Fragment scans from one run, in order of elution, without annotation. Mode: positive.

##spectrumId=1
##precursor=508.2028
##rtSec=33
# Peak m/z;height
120.0807;100
121.0835;13
149.0603;10
166.0866;100
167.0900;13
$$$$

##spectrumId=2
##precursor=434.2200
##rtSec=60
# Peak m/z;height
70.0662;7
110.0720;7
129.1031;6
132.0999;8
133.0604;6
143.0776;7
173.1307;8
188.0714;22
188.1029;6
203.1037;7
216.0935;7
272.1646;29
273.1678;7
434.2175;100
$$$$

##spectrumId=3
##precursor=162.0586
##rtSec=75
# Peak m/z;height
89.0397;7
115.0528;14
117.0625;12
127.0553;5
143.0736;43
144.0804;100
145.0839;13
155.0607;12
162.0551;8
$$$$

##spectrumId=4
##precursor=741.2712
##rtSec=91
# Peak m/z;height
120.0798;17
130.0493;4
166.0853;66
167.0874;7
232.0963;6
278.1021;12
295.1291;100
296.1324;20
$$$$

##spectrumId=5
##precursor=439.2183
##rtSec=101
# Peak m/z;height
114.1028;8
147.0435;100
162.0784;8
218.1197;12
235.1445;7
260.1392;18
274.1840;12
277.1627;33
278.1708;14
301.1614;9
419.2260;8
436.2325;39
437.2353;15
439.2198;53
$$$$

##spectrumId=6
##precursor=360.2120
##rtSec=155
# Peak m/z;height
84.0449;4
86.0981;4
102.0567;5
138.0906;4
154.0857;12
179.0329;100
180.0342;12
183.1134;24
185.0429;4
201.0137;7
201.1216;24
$$$$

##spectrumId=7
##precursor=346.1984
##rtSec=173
# Peak m/z;height
72.0801;9
86.0980;9
127.0853;20
129.1026;9
142.0854;33
149.0947;20
170.0822;9
187.1065;100
188.0719;7
201.1195;7
215.1091;7
219.0765;8
237.0928;7
300.1246;13
$$$$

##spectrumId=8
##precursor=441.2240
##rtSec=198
# Peak m/z;height
121.0271;13
137.0051;100
138.0096;8
162.9845;17
163.9915;10
165.0004;39
180.9943;14
192.9954;93
208.9896;22
209.9967;21
227.0001;14
230.1401;14
251.0362;19
357.1803;17
$$$$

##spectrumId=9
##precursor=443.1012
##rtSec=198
# Peak m/z;height
137.0054;100
138.0073;11
139.0015;8
153.0002;10
162.9848;14
163.9907;10
165.0000;33
180.9948;15
191.9871;8
192.9954;68
208.9899;16
209.9977;21
226.9998;9
251.0374;16
$$$$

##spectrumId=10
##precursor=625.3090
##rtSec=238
# Peak m/z;height
120.0805;8
199.1179;5
477.9890;5
540.0049;11
558.0172;4
622.0286;100
623.0312;24
625.3077;36
$$$$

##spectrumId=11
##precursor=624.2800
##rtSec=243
# Peak m/z;height
477.9889;3
540.0054;10
558.0172;3
622.0287;100
624.2798;13
$$$$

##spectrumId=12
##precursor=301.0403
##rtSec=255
# Peak m/z;height
73.0113;7
101.0417;5
104.9826;100
105.9854;4
106.9773;7
113.0411;4
131.0854;4
132.0932;9
137.0081;12
147.0004;3
147.0294;49
148.0315;3
149.0260;4
286.0454;3
$$$$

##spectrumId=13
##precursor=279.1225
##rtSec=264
# Peak m/z;height
137.0596;15
145.0638;30
161.0587;27
173.0589;40
189.0539;88
191.0716;23
201.0573;19
207.0656;29
215.1065;38
225.0898;15
233.1158;17
243.1016;100
261.1114;65
279.1243;60
$$$$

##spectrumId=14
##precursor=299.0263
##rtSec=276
# Peak m/z;height
101.0425;31
111.0275;32
112.0332;38
113.0411;100
129.0367;24
130.0434;32
137.0225;41
142.9981;43
153.0177;82
165.0162;23
201.0532;31
229.0500;63
257.0421;66
285.0374;22
$$$$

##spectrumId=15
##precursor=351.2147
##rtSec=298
# Peak m/z;height
111.9935;16
113.0048;11
113.0411;7
133.0656;6
161.0573;7
164.0710;30
250.1037;6
266.2157;5
276.1563;8
278.1388;52
279.1411;10
351.2137;100
$$$$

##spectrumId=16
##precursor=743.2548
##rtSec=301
# Peak m/z;height
153.0180;100
154.0211;8
281.1172;28
282.1219;8
297.1479;24
298.1510;4
303.0495;10
323.1260;5
355.0798;10
431.1485;17
432.1524;5
449.1601;94
450.1634;29
451.1656;5
$$$$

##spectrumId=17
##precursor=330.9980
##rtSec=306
# Peak m/z;height
97.0638;16
101.0439;9
104.9831;21
110.9385;17
111.0277;9
113.0409;100
115.0242;11
129.0376;17
130.0416;10
136.0599;41
142.9957;11
149.0604;9
161.0088;10
201.0589;10
$$$$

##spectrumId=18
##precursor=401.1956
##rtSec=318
# Peak m/z;height
148.0501;4
151.0767;19
166.0591;3
181.0859;100
182.0883;12
$$$$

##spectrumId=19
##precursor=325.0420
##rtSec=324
# Peak m/z;height
73.0119;8
97.0647;8
99.0250;7
101.0420;21
104.9830;14
111.0253;13
112.0340;22
113.0418;100
114.0470;7
129.0366;28
130.0446;13
131.0531;6
142.9982;22
161.0082;7
$$$$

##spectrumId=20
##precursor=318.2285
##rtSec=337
# Peak m/z;height
131.0482;14
135.0441;10
136.0613;100
137.0629;5
149.0235;31
161.0599;8
177.0536;9
187.0742;7
201.0548;16
205.0488;37
272.1276;10
274.2041;11
280.2628;5
318.2285;35
$$$$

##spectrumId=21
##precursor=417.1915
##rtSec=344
# Peak m/z;height
119.0503;5
121.0651;5
123.0449;6
146.0717;6
148.0494;10
149.0194;6
151.0768;17
166.0606;8
175.1123;5
177.0915;18
181.0862;100
182.0912;15
254.1911;31
396.2400;9
$$$$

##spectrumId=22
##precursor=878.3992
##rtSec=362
# Peak m/z;height
308.1257;100
309.1289;19
326.1360;17
327.1393;3
456.6905;4
593.2620;4
$$$$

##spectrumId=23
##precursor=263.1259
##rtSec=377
# Peak m/z;height
105.0684;4
131.0016;4
149.0111;7
161.0597;20
163.0367;5
167.0239;3
189.0541;79
190.0591;8
207.0650;100
208.0691;13
$$$$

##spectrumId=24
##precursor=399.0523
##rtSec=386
# Peak m/z;height
121.0651;6
137.0573;3
145.0238;12
170.0406;7
173.0206;100
174.0240;9
208.0124;48
209.0138;4
210.0104;13
232.2091;6
254.1873;3
278.2092;5
399.0479;3
$$$$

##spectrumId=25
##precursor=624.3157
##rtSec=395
# Peak m/z;height
112.0756;13
169.0646;7
197.0598;4
199.0752;7
227.0701;59
228.0738;8
312.1595;100
313.1627;20
314.1679;3
622.0288;19
$$$$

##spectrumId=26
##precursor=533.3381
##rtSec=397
# Peak m/z;height
112.0752;20
164.1040;4
169.0643;8
197.0601;5
199.0765;11
222.1850;100
223.1876;12
227.0697;42
228.0731;6
312.1592;64
313.1628;16
$$$$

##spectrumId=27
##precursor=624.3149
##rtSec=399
# Peak m/z;height
112.0755;16
169.0645;6
197.0591;3
199.0750;5
227.0699;47
228.0732;6
312.1593;87
313.1622;16
477.9898;4
540.0063;10
622.0283;100
$$$$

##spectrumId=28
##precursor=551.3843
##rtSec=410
# Peak m/z;height
131.0485;17
161.0598;21
167.1299;8
224.2007;100
225.2041;17
328.1896;59
329.1929;13
$$$$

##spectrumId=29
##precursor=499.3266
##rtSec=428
# Peak m/z;height
104.1085;22
125.0006;11
184.0732;100
185.0777;9
294.2047;5
313.2758;15
314.2754;6
337.2735;12
421.2915;5
478.3359;5
496.3436;21
497.3501;19
$$$$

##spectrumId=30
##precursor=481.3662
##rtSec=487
# Peak m/z;height
89.0589;8
133.0856;15
283.1714;12
353.2987;5
481.3643;100
$$$$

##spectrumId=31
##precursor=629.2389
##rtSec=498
# Peak m/z;height
525.2275;7
526.2267;3
553.1164;3
553.2205;100
554.2234;43
555.2295;6
629.2382;17
$$$$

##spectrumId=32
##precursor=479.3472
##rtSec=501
# Peak m/z;height
251.0462;5
252.0502;5
477.3235;4
479.3486;100
$$$$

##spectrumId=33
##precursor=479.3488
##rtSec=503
# Peak m/z;height
479.3511;100
$$$$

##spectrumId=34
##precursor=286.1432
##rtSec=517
# Peak m/z;height
135.0426;45
143.0485;20
171.0436;17
173.0588;12
201.0555;100
202.0581;11
228.2340;6
284.2977;9
286.1439;18
$$$$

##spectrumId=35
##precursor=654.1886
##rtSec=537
# Peak m/z;height
494.1517;8
496.1501;4
520.1290;3
521.1363;3
522.1420;4
539.2413;13
540.2451;5
594.1687;100
595.1724;39
596.1681;44
597.1686;10
654.1886;4
$$$$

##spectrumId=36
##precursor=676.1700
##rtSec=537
# Peak m/z;height
539.2464;4
561.2222;22
562.2280;9
600.1575;100
601.1610;32
602.1508;41
603.1556;14
616.1542;6
637.2360;15
638.2424;5
644.1497;10
645.1562;5
646.1473;7
676.1692;19
$$$$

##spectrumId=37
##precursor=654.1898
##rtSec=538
# Peak m/z;height
494.1529;11
495.1525;4
496.1510;5
520.1317;4
521.1392;5
522.1453;4
539.2424;8
540.2441;4
594.1686;100
595.1714;44
596.1679;46
597.1695;12
654.1840;5
$$$$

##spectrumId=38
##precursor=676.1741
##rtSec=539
# Peak m/z;height
561.2287;18
562.2352;6
563.2335;7
600.1585;100
601.1566;33
602.1545;43
603.1572;12
616.1516;6
637.2321;11
638.2441;10
644.1373;10
645.1446;6
646.1370;7
676.1775;20
$$$$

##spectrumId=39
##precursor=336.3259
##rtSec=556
# Peak m/z;height
95.0847;9
123.1179;4
137.1315;6
154.1198;12
224.1990;6
280.2604;5
294.2790;4
334.3108;11
336.3275;100
$$$$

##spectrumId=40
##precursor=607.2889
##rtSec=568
# Peak m/z;height
461.2339;2
547.2688;18
548.2732;6
579.2504;2
607.2902;100
$$$$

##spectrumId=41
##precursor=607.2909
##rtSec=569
# Peak m/z;height
459.2136;3
547.2712;22
548.2771;11
579.2482;3
605.4271;4
607.2913;100
$$$$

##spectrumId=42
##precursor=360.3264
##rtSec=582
# Peak m/z;height
149.0948;6
360.3268;100
$$$$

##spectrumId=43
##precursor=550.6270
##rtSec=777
# Peak m/z;height
193.0829;4
550.6301;100
$$$$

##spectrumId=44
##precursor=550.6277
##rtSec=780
# Peak m/z;height
550.6282;100
$$$$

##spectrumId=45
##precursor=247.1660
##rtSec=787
# Peak m/z;height
83.0617;5
107.0601;8
124.0870;100
125.0873;7
148.0857;31
165.1156;12
$$$$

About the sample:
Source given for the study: food metagenome
Acquired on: maXis
Preparation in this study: Standard ethanol extraction; C18 reversed-phase UHPLC on a Bruker maXis Impact, positive-mode LC-MS/MS.
Method: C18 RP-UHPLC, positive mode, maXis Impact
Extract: ethanol
Data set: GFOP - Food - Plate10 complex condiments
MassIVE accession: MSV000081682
